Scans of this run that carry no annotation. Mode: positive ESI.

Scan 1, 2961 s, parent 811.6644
strong (>30%): 184.0210 751.5556 752.5505
medium (5-30%): 627.5716 628.5712 793.6837
weak (<5%): 184.9957 626.5863 753.5068

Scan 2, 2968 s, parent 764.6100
strong (>30%): 184.0010
medium (5-30%): 184.9995 186.0043 623.5161
weak (<5%): 378.2572 387.3585 525.4669 746.5644

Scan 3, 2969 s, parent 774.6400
strong (>30%): 184.0277 731.5422
medium (5-30%): 185.0268 186.0460 633.5797
weak (<5%): 385.2879 390.3020 414.2840 481.2327 651.6032

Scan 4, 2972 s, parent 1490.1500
strong (>30%): 744.6256 746.6545 772.7391
medium (5-30%): 718.6978 720.7213 732.7058 758.6566 760.7792 770.7476 927.6819

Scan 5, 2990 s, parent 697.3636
strong (>30%): 323.2895 680.2771
medium (5-30%): 305.2610 339.9915
weak (<5%): 165.1130 209.1332 324.2739 573.4708 641.5178 678.4586

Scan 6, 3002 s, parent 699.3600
strong (>30%): 323.3051 325.3514 682.3705
medium (5-30%): 324.3278 340.0741 341.9915 681.6809
weak (<5%): 280.3465 341.0707 680.4504

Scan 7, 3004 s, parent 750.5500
strong (>30%): 364.2506 387.2878 390.2697 392.2895
medium (5-30%): 184.0139 359.2477 361.2676 609.5643 707.5137 732.5565

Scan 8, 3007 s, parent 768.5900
strong (>30%): 627.5778
medium (5-30%): 184.0112 709.5754
weak (<5%): 184.9091 341.3082 378.2815 379.2850 613.6372 628.2719 725.5631

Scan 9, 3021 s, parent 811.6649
strong (>30%): 184.0459 752.5951
medium (5-30%): 628.5916 751.5691 793.7139
weak (<5%): 185.0335 626.5879 627.6635 656.6569 753.5926

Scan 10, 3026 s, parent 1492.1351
strong (>30%): 732.6511 746.6255 760.5961
medium (5-30%): 605.5704 745.9420 747.6473 772.6826 774.6733 929.8196 1433.1327

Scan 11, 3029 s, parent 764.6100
strong (>30%): 184.0185
medium (5-30%): 185.0096 186.0224 584.6194
weak (<5%): 264.2164 378.2607 602.6296 623.5568 721.5740 746.6430

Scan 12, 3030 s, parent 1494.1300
strong (>30%): 734.6210 760.6492
medium (5-30%): 706.5402 732.6047 747.6434 748.6436 761.6591 762.7112 774.6796 788.6674

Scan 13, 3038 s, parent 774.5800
strong (>30%): 184.0326 633.6085
medium (5-30%): 185.0063 390.2895 605.5858 631.6269 632.6404 731.5502
weak (<5%): 186.0034 385.2776

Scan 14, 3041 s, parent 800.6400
strong (>30%): 184.0013
medium (5-30%): 184.9919 185.9964 757.5576
weak (<5%): 414.3338 659.6163 677.6913 741.4415 782.6844

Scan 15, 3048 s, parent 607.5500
strong (>30%): 551.3380
medium (5-30%): 265.2253 266.2227 267.2458 495.2906
weak (<5%): 247.1889 268.2427 322.2555 532.5477 552.0152

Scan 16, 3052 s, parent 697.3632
strong (>30%): 323.2887 680.2800
medium (5-30%): 305.2934 340.0003
weak (<5%): 209.2143 323.9161 678.5427

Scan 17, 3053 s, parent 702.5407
strong (>30%): 364.2433
medium (5-30%): 339.2716 364.8531 392.2990 684.5811
weak (<5%): 266.2637 311.2288 390.2671

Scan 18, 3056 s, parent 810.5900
strong (>30%): 184.0033 751.5605
medium (5-30%): 625.5356 627.5492 669.6021 750.6299
weak (<5%): 184.9711 629.6691 655.5911 792.6802

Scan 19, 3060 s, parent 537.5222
strong (>30%): 225.1433 281.1884 504.1204 520.1976 521.1188
medium (5-30%): 155.0913 239.2430 263.2473 297.2512 519.5425

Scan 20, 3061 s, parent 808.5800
strong (>30%): 184.0163 749.5435
medium (5-30%): 625.5612 628.6544 639.6932 646.6642 667.5925 790.6353
weak (<5%): 184.8943 750.5301

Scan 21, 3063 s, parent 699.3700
strong (>30%): 323.2923 325.3216 682.3054
medium (5-30%): 280.3394 305.3329 324.4001 340.0909 341.0846 342.0560 681.2792

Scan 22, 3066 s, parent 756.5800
strong (>30%): 364.2797 365.2734 392.3030 393.2955 394.2964 615.5982 738.6031
medium (5-30%): 184.0246 363.2848 697.5267

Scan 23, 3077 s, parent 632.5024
strong (>30%): 447.1696 503.2571 559.4564 614.6641 615.4560
medium (5-30%): 265.2161 293.2561 558.7528 577.4215 613.7068

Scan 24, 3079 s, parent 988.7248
strong (>30%): 689.8155 715.6287 970.8804 971.9709
medium (5-30%): 561.6176 603.6744 646.6959 892.4711 952.6578 954.0533

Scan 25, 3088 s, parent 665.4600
strong (>30%): 609.4352
medium (5-30%): 552.3881 553.3834 608.4894
weak (<5%): 327.2214 607.6132 610.1143 647.6646

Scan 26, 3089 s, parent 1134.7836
strong (>30%): 630.6721 1116.8651
medium (5-30%): 648.7170 954.8404 972.9147
weak (<5%): 429.4197 792.7987 810.6322 811.8273 1117.9436

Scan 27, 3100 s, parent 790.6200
strong (>30%): 184.0357 605.5881
medium (5-30%): 185.0249 186.0232 649.5641
weak (<5%): 406.3154 610.6340 628.7393 731.5466 747.6346

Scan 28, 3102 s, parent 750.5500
strong (>30%): 364.2448 387.2794 390.2405 732.5524
medium (5-30%): 184.0161 185.0093 359.2458 361.2602 392.2687 609.5449

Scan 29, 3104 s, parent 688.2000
strong (>30%): 431.0820 432.0800 433.0690
medium (5-30%): 342.9768 345.0012 357.0376 358.0395 359.0370 429.1140 430.1023

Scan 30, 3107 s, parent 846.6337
strong (>30%): 184.0205 661.6713 787.6053
medium (5-30%): 550.3698 705.6251 786.6140 788.5820
weak (<5%): 536.4742 684.7680 828.6769

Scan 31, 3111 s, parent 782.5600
strong (>30%): 184.0287 641.6107 723.5065
medium (5-30%): 390.3115 391.2933 392.3007 393.3075 394.2910 599.5297 764.6477

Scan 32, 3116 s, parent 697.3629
strong (>30%): 323.2976 680.2665
medium (5-30%): 305.2929 340.0006 641.5148
weak (<5%): 311.3099 573.5082 585.4532 599.5565 678.9155

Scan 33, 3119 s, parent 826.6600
strong (>30%): 184.0060 627.5676
medium (5-30%): 185.0032 767.6130
weak (<5%): 186.0185 426.4529 641.5867 664.6407 685.6991 766.5370

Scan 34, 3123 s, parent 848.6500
strong (>30%): 183.9940 707.6497
medium (5-30%): 663.6299 788.5922 789.5854
weak (<5%): 185.0427 526.3624 549.5013 577.5977 580.4116

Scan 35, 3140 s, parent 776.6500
strong (>30%): 184.0317 392.2869
medium (5-30%): 185.0312 186.0312 385.2698 390.2731 733.6378 758.5977
weak (<5%): 591.5856 635.5518

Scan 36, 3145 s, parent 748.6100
strong (>30%): 184.0266 364.2618 607.5782
medium (5-30%): 185.0200 186.0315 385.2668 605.5648 606.5820 730.5486
weak (<5%): 390.2508

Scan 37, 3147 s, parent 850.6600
strong (>30%): 184.0224
medium (5-30%): 185.0243 577.5792 709.6693
weak (<5%): 186.0190 551.5894 651.5739 790.6879 791.6732 833.6554

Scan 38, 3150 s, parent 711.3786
strong (>30%): 337.2938 694.2574
medium (5-30%): 319.2904 339.9539 655.5081
weak (<5%): 475.3221 564.6304 565.6159 575.5121 692.7744

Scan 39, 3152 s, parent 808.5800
strong (>30%): 184.0095 628.6141 646.6404 667.6259 749.5334
medium (5-30%): 393.2909 625.6077 630.6582 639.6072 790.6559

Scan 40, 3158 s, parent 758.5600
strong (>30%): 184.0300
medium (5-30%): 390.2696 391.2602 392.2645 419.3088 596.6211 617.6013 740.6440
weak (<5%): 368.3119 420.3111

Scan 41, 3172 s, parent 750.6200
strong (>30%): 184.0273 185.0140 364.2413 387.2902 390.2751
medium (5-30%): 186.0284 361.2543 392.2829 609.5367 732.5721

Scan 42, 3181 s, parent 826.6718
strong (>30%): 184.0241 627.5764 808.7057
medium (5-30%): 185.0113 646.6318 685.6273 767.5753 783.5723
weak (<5%): 641.6030 784.5910

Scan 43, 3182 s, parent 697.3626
strong (>30%): 323.2950 641.5139 680.2337
medium (5-30%): 305.2943 340.0067 585.4516
weak (<5%): 529.5068 573.4460 599.6298 678.9926

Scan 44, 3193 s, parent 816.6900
strong (>30%): 184.0282
medium (5-30%): 185.0239 186.0198 631.6002 797.7730 798.7333
weak (<5%): 187.0263 757.6238 799.6272

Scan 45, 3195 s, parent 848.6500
strong (>30%): 184.0034
medium (5-30%): 552.1972 663.7491 707.6477 788.6262 789.6241
weak (<5%): 184.8999 549.5692 577.5948 747.5190

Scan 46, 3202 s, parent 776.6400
strong (>30%): 184.0567
medium (5-30%): 185.0411 186.0665 392.2790 652.6689
weak (<5%): 385.3086 390.2883 511.4948 758.5914

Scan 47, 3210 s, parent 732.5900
strong (>30%): 184.0231 392.2849 393.2852 394.2690 591.5688
medium (5-30%): 339.2607 340.2772 341.2798 714.5866
weak (<5%): 592.3156

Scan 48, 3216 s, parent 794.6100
strong (>30%): 184.0400 653.5902 735.5722
medium (5-30%): 184.8895 406.3410
weak (<5%): 378.2769 389.3237 526.3656 639.6249 776.6116

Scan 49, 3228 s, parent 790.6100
strong (>30%): 184.0194 605.5851
medium (5-30%): 185.0122 649.5632
weak (<5%): 186.0260 406.3465 606.2709 731.4960 747.5275

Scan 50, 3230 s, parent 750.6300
strong (>30%): 184.0241
medium (5-30%): 185.0098 186.0375 364.2719 387.2913 390.2804 392.2759 732.5591
weak (<5%): 361.2460 609.5934

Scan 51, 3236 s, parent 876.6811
strong (>30%): 184.0024 735.6703
medium (5-30%): 577.5615 603.5580 691.6954 734.6784
weak (<5%): 733.6382 745.6727 858.6776 859.8499

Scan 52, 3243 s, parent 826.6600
strong (>30%): 184.0060
medium (5-30%): 184.9690 627.5536
weak (<5%): 186.0049 685.6324 766.6490 767.5494 783.6796 808.6216

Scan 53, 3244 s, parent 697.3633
strong (>30%): 323.2933 680.3661
medium (5-30%): 305.2749 340.0022 641.4581 678.6873 679.6639
weak (<5%): 473.3243 529.3301 573.5670

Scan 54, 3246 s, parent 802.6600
strong (>30%): 183.9980 661.6345
medium (5-30%): 185.0014 659.6300 660.6425 759.5560
weak (<5%): 185.9869 418.3025 603.6323 617.6379

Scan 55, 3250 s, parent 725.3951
strong (>30%): 351.3303 708.3961
medium (5-30%): 333.3452 339.9863 362.3396 364.2578 365.2722 707.7347
weak (<5%): 361.2783 666.6160

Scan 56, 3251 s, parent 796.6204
strong (>30%): 184.0004 655.5878 737.5625
medium (5-30%): 184.9785 613.6021 614.6229 615.6307 616.6321 736.5921
weak (<5%): 265.2020

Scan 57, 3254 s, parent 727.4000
strong (>30%): 351.3155 352.3144 353.3373 710.3809
medium (5-30%): 333.3917 334.3744 335.3613 341.9921 364.2984 709.5284

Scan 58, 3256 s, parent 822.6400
strong (>30%): 184.0302 681.6201 763.5992
medium (5-30%): 779.5969
weak (<5%): 185.0235 549.5114 551.6039 637.6318 682.5814 762.6274

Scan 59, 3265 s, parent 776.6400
strong (>30%): 184.0484 392.3096
medium (5-30%): 185.0323 186.0281 385.2882 390.2810 591.5825 635.6354 652.6436 758.6134

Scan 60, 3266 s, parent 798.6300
strong (>30%): 184.0602 657.6526
medium (5-30%): 185.0616 459.2784 613.6693 738.6528 739.6227 755.5745
weak (<5%): 460.2685 763.4190

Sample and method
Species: Homo sapiens
Instrument: LTQ Orbitrap Velos
Study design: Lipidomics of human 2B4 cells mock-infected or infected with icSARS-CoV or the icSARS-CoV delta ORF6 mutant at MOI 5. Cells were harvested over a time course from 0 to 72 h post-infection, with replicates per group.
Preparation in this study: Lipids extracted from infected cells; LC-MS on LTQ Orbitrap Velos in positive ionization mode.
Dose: MOI 5
Time: 72 h post-infection
Treatment: icSARS-CoV infection
Material: cells
Method: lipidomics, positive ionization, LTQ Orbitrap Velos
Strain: 2B4
Title: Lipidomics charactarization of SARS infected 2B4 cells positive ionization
